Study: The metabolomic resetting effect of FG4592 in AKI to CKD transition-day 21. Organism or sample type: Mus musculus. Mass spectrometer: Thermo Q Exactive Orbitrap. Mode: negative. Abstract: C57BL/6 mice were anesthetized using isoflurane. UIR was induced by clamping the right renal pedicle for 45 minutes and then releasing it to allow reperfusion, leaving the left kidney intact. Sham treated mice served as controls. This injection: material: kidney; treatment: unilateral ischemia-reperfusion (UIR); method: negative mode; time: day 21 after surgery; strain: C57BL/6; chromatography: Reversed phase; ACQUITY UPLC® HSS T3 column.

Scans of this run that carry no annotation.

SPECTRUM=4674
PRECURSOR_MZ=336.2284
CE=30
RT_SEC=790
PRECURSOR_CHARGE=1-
m/z | I(rel)
----- | -----
276.1525 | 0.13
277.1487 | 1.00
278.1506 | 0.27
336.2296 | 0.40

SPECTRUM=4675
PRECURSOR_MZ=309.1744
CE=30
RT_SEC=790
m/z | I(rel)
----- | -----
96.9585 | 0.09
309.1746 | 1.00

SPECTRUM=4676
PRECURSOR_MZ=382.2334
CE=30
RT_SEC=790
m/z | I(rel)
----- | -----
276.1543 | 0.04
277.1485 | 0.23
278.1507 | 0.08
333.2307 | 0.05
334.2319 | 0.06
335.2286 | 1.00
336.2299 | 0.39

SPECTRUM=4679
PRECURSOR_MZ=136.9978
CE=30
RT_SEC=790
m/z | I(rel)
----- | -----
65.9969 | 0.14
92.0487 | 0.06
93.0330 | 1.00
94.0280 | 0.08
99.9244 | 0.14
109.0029 | 0.99

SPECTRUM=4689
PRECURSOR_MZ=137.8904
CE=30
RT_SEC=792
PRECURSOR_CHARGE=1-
m/z | I(rel)
----- | -----
65.9970 | 0.11
92.0126 | 0.02
93.0331 | 0.49
93.0442 | 0.08
94.0281 | 0.07
94.0364 | 0.06
95.0235 | 0.03
99.9240 | 0.08
108.0199 | 0.03
109.0029 | 0.54
123.0315 | 0.03
137.8904 | 1.00

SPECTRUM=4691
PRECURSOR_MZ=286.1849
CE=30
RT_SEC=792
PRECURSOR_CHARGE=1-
m/z | I(rel)
----- | -----
154.9462 | 1.00
165.9900 | 0.10
172.9570 | 0.21
241.0825 | 0.04
257.1565 | 0.05
269.1573 | 0.06
270.0541 | 0.41
271.0565 | 0.20

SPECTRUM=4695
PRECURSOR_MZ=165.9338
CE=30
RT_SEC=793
m/z | I(rel)
----- | -----
59.0123 | 0.03
66.0082 | 0.40
66.0330 | 0.11
68.9942 | 0.22
72.0073 | 0.17
79.0285 | 0.03
109.0026 | 0.03
121.0281 | 0.06
121.0644 | 0.12
122.0230 | 0.03
122.0596 | 0.11
123.0434 | 0.04
123.0547 | 0.06
123.9351 | 0.05
124.0389 | 0.04
139.9543 | 0.10
147.0439 | 0.12
148.0473 | 0.67
149.0489 | 0.05
152.0106 | 0.07
162.1839 | 0.03
165.9341 | 1.00

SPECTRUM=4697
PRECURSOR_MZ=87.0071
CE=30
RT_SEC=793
m/z | I(rel)
----- | -----
59.0121 | 0.07
70.2802 | 0.04
87.0073 | 1.00

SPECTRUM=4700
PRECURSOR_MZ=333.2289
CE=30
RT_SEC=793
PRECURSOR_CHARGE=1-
m/z | I(rel)
----- | -----
275.1510 | 1.00
276.1528 | 0.11
333.2293 | 0.97

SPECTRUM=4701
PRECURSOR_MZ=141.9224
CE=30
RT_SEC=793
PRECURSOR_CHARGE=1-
m/z | I(rel)
----- | -----
99.9243 | 1.00
100.9244 | 0.08
109.9325 | 0.12
141.9225 | 0.12

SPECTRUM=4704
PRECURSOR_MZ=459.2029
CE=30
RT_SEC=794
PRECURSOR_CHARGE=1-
m/z | I(rel)
----- | -----
51.0313 | 0.06
51.0334 | 0.09
61.9867 | 0.41
74.9620 | 0.05
78.9571 | 0.07
116.9268 | 0.24
120.0108 | 0.44
152.9945 | 0.42
163.1119 | 0.70
260.8224 | 0.05
283.1708 | 1.00
295.1711 | 0.46
365.6504 | 0.05

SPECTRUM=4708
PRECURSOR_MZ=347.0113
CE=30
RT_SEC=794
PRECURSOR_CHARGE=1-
m/z | I(rel)
----- | -----
143.0323 | 0.02
147.0288 | 0.02
214.9138 | 0.37
215.9120 | 0.02
265.2397 | 0.02
278.1446 | 0.02
329.0013 | 0.27
330.0018 | 0.03
334.9755 | 0.08
347.0114 | 1.00

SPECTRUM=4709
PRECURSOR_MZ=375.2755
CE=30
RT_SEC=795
m/z | I(rel)
----- | -----
54.8770 | 0.43
55.7689 | 0.40
63.0727 | 0.44
126.1759 | 0.48
134.3533 | 0.46
138.5804 | 0.47
139.0887 | 0.46
194.7401 | 0.50
270.6287 | 0.50
359.1552 | 1.00

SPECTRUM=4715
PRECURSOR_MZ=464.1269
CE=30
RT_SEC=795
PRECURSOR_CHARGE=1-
m/z | I(rel)
----- | -----
61.9868 | 1.00
78.9574 | 0.08
140.0105 | 0.11
196.0373 | 0.19
267.2697 | 0.07

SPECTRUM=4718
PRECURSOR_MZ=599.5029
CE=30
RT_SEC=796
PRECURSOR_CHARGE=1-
m/z | I(rel)
----- | -----
61.9868 | 1.00
152.9948 | 0.13
241.0124 | 0.06
281.2490 | 0.10
282.2532 | 0.09
283.2612 | 0.05
554.4005 | 0.04

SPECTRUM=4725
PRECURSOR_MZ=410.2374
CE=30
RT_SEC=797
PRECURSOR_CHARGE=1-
m/z | I(rel)
----- | -----
61.9865 | 0.01
79.9555 | 0.02
106.9791 | 0.01
124.0057 | 0.01
152.9946 | 0.04
391.2353 | 0.05
392.2366 | 0.03
410.2378 | 1.00

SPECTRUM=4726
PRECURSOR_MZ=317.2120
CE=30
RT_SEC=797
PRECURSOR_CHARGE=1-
m/z | I(rel)
----- | -----
90.8870 | 0.53
116.9266 | 0.79
137.8299 | 0.47
229.1588 | 0.99
317.2121 | 1.00

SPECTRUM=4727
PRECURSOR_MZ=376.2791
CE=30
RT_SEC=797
m/z | I(rel)
----- | -----
67.6276 | 0.64
92.6729 | 0.84
94.9791 | 1.00
135.7448 | 0.70
159.6826 | 0.66
170.8631 | 0.91
203.5577 | 0.72
244.7166 | 0.81
319.4966 | 0.75

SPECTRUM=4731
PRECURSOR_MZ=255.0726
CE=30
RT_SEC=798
m/z | I(rel)
----- | -----
59.0121 | 1.00
119.0483 | 0.76
175.9693 | 0.62

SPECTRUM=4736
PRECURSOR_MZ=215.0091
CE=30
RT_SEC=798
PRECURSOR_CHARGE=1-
m/z | I(rel)
----- | -----
59.0121 | 0.01
105.8545 | 0.01
144.0084 | 0.01
215.0095 | 1.00

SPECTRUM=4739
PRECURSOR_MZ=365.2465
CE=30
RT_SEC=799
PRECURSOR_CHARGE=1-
m/z | I(rel)
----- | -----
64.9401 | 0.95
79.0337 | 0.88
83.8927 | 0.99
321.3581 | 1.00

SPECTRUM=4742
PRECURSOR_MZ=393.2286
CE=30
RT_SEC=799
m/z | I(rel)
----- | -----
61.9868 | 0.18
231.1746 | 0.02
257.1545 | 0.26
258.1580 | 0.01
325.1844 | 0.05
329.2517 | 0.02
334.2301 | 0.01
347.0114 | 0.20
348.0125 | 0.06
393.2294 | 1.00

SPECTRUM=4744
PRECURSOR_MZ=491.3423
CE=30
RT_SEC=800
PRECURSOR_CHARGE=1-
m/z | I(rel)
----- | -----
433.2636 | 1.00
434.2655 | 0.18

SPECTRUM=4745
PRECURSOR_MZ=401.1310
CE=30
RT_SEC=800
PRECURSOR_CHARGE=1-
m/z | I(rel)
----- | -----
251.0232 | 0.09
269.0343 | 1.00
270.0349 | 0.11
287.0447 | 0.04

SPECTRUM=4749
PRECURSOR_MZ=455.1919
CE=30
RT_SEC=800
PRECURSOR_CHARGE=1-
m/z | I(rel)
----- | -----
99.9242 | 0.29
100.9240 | 0.02
100.9316 | 0.02
115.9193 | 0.29
116.9189 | 0.02
116.9267 | 0.04
125.9267 | 0.03
126.9283 | 0.03
142.9231 | 0.02
155.9509 | 0.06
158.9182 | 0.03
199.9579 | 0.02
200.9663 | 0.04
255.2326 | 0.02
258.9727 | 0.02
391.2349 | 0.33
392.2357 | 0.04
409.2455 | 0.24
410.2477 | 0.03
411.1858 | 0.04
412.1921 | 0.06
455.1927 | 1.00

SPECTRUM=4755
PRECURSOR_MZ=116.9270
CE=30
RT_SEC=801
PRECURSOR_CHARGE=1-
m/z | I(rel)
----- | -----
73.0279 | 0.01
99.9243 | 0.17
100.9244 | 0.01
116.9271 | 1.00

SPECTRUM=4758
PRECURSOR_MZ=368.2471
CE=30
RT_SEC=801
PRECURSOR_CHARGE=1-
m/z | I(rel)
----- | -----
60.9889 | 0.36
87.0074 | 0.49
89.0833 | 0.39
99.9241 | 0.82
105.0180 | 0.86
105.0511 | 0.40
115.9194 | 1.00
225.1240 | 0.48
231.7364 | 0.48
278.2494 | 0.54
323.2849 | 0.50
357.1352 | 0.78

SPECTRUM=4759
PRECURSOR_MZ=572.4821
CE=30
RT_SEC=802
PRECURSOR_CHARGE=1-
m/z | I(rel)
----- | -----
61.9864 | 0.07
78.9576 | 0.11
152.9946 | 1.00
171.0052 | 0.04
392.2368 | 0.05
393.2366 | 0.08
394.2348 | 0.06

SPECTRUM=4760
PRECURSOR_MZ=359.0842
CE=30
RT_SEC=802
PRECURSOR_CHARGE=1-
m/z | I(rel)
----- | -----
208.9757 | 0.13
210.9557 | 0.07
226.9866 | 1.00
227.9865 | 0.10
244.9973 | 0.05
251.0231 | 0.05
269.0344 | 0.84
270.0352 | 0.11

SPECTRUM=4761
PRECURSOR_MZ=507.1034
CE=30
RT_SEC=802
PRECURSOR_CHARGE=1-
m/z | I(rel)
----- | -----
152.9946 | 0.05
224.0690 | 0.04
279.2333 | 0.19
281.2489 | 0.30
282.2526 | 0.10
329.0015 | 0.09
347.0128 | 0.06
461.0987 | 1.00
462.0995 | 0.20
479.1092 | 0.05

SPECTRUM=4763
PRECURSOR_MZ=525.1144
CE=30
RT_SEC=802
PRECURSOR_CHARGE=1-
m/z | I(rel)
----- | -----
61.9868 | 1.00
78.9572 | 0.04
152.9946 | 0.22
347.0117 | 0.39
348.0107 | 0.07
392.2380 | 0.05
461.0983 | 0.11

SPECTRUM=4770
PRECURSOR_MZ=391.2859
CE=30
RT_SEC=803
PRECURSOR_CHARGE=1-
m/z | I(rel)
----- | -----
74.0229 | 0.01
105.0174 | 0.01
255.2326 | 0.01
303.2338 | 0.01
345.2802 | 0.01
391.2860 | 1.00

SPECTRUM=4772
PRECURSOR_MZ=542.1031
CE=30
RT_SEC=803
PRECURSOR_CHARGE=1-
m/z | I(rel)
----- | -----
61.9868 | 1.00
255.2331 | 0.20
256.2364 | 0.32
276.8782 | 0.06

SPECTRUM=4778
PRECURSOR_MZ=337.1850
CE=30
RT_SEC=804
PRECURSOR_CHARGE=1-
m/z | I(rel)
----- | -----
74.0231 | 1.00
130.0859 | 0.12
145.0491 | 0.05
278.1507 | 0.05
319.2283 | 0.07
337.1849 | 0.71

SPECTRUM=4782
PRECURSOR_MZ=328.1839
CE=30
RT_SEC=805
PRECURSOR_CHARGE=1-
m/z | I(rel)
----- | -----
59.0122 | 0.02
185.0054 | 0.08
328.1849 | 1.00

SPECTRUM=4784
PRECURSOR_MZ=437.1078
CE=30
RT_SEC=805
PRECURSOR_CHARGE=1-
m/z | I(rel)
----- | -----
61.9868 | 0.52
78.9575 | 0.52
99.9245 | 0.06
140.0106 | 0.50
152.9949 | 0.22
196.0374 | 1.00
197.0419 | 0.06
239.2380 | 0.31
240.2430 | 0.09
269.0343 | 0.91
270.0355 | 0.09
375.2318 | 0.10
391.2896 | 0.07

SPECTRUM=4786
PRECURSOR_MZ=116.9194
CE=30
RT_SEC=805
m/z | I(rel)
----- | -----
99.9244 | 1.00
100.9243 | 0.10

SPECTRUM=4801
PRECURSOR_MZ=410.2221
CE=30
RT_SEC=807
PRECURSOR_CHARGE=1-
m/z | I(rel)
----- | -----
78.9576 | 0.17
152.9947 | 1.00
153.9977 | 0.07
374.2458 | 0.07
391.2357 | 0.28
392.2381 | 0.12

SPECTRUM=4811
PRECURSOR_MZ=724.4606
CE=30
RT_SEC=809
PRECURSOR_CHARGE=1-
m/z | I(rel)
----- | -----
78.9573 | 0.05
99.9243 | 0.54
115.9194 | 0.08
116.9273 | 0.12
117.0347 | 0.04
152.9949 | 0.08
157.9667 | 0.11
255.2331 | 1.00
256.2367 | 0.11
279.2330 | 0.06
283.2653 | 0.07
303.2339 | 0.08
304.2365 | 0.08
305.2477 | 0.05
355.1585 | 0.06
358.1813 | 0.13
384.1982 | 0.05
396.1985 | 0.05
412.1934 | 0.08
651.4302 | 0.19
724.4584 | 0.06

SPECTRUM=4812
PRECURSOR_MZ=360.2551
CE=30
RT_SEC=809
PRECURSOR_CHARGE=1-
m/z | I(rel)
----- | -----
72.0439 | 0.05
74.0231 | 1.00
360.2547 | 0.09

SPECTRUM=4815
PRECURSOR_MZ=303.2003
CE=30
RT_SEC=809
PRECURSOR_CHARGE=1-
m/z | I(rel)
----- | -----
79.9557 | 0.96
303.2005 | 1.00

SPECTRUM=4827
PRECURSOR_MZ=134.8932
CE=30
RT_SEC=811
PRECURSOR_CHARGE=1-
m/z | I(rel)
----- | -----
92.0238 | 0.02
99.9244 | 0.02
116.9193 | 0.01
134.8933 | 1.00

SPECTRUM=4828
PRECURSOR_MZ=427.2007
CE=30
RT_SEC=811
m/z | I(rel)
----- | -----
98.9376 | 0.04
113.9248 | 1.00
114.9327 | 0.05
170.9593 | 0.05

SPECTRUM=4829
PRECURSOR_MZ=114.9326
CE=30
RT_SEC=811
m/z | I(rel)
----- | -----
97.9297 | 0.17
99.9244 | 1.00
114.9327 | 0.95

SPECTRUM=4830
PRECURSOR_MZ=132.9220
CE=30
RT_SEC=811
m/z | I(rel)
----- | -----
115.9193 | 1.00
116.9194 | 0.07
132.9219 | 0.11

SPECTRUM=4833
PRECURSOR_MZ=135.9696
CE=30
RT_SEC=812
m/z | I(rel)
----- | -----
65.9966 | 0.05
79.9556 | 0.02
80.9636 | 0.11
92.0239 | 0.12
92.0486 | 0.01
93.0331 | 0.14
99.9243 | 0.11
100.9247 | 0.01
105.9586 | 0.02
109.0029 | 0.22
117.9172 | 0.02
135.9697 | 1.00

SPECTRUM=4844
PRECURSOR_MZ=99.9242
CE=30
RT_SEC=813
m/z | I(rel)
----- | -----
57.0330 | 0.02
59.0123 | 0.02
71.0122 | 0.02
73.0279 | 0.03
99.9243 | 1.00

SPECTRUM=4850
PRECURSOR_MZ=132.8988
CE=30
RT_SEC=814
m/z | I(rel)
----- | -----
115.9193 | 1.00
116.9195 | 0.09
132.8989 | 0.77

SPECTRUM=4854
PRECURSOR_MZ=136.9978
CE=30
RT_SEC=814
m/z | I(rel)
----- | -----
65.9966 | 0.16
93.0330 | 0.62
99.9242 | 0.34
109.0029 | 1.00

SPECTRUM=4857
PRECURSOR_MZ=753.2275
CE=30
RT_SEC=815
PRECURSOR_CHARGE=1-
m/z | I(rel)
----- | -----
78.9575 | 0.40
179.8908 | 0.11
196.8939 | 0.07
241.8485 | 0.17
255.2331 | 0.07
256.2368 | 0.05
285.1273 | 0.18
351.0462 | 0.12
369.0567 | 1.00
370.0589 | 0.13
431.0144 | 0.05
432.0187 | 0.10
547.0633 | 0.05
583.2981 | 0.07
584.2996 | 0.06
651.2870 | 0.39
652.2923 | 0.09
705.2085 | 0.24
735.2144 | 0.05
753.2283 | 0.53

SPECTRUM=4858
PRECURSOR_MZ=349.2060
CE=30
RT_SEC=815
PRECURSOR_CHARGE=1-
m/z | I(rel)
----- | -----
61.9865 | 0.02
79.9557 | 0.40
216.9118 | 0.04
225.2234 | 0.03
238.9042 | 0.02
240.9684 | 0.02
317.1799 | 0.09
331.0023 | 0.03
349.2058 | 1.00
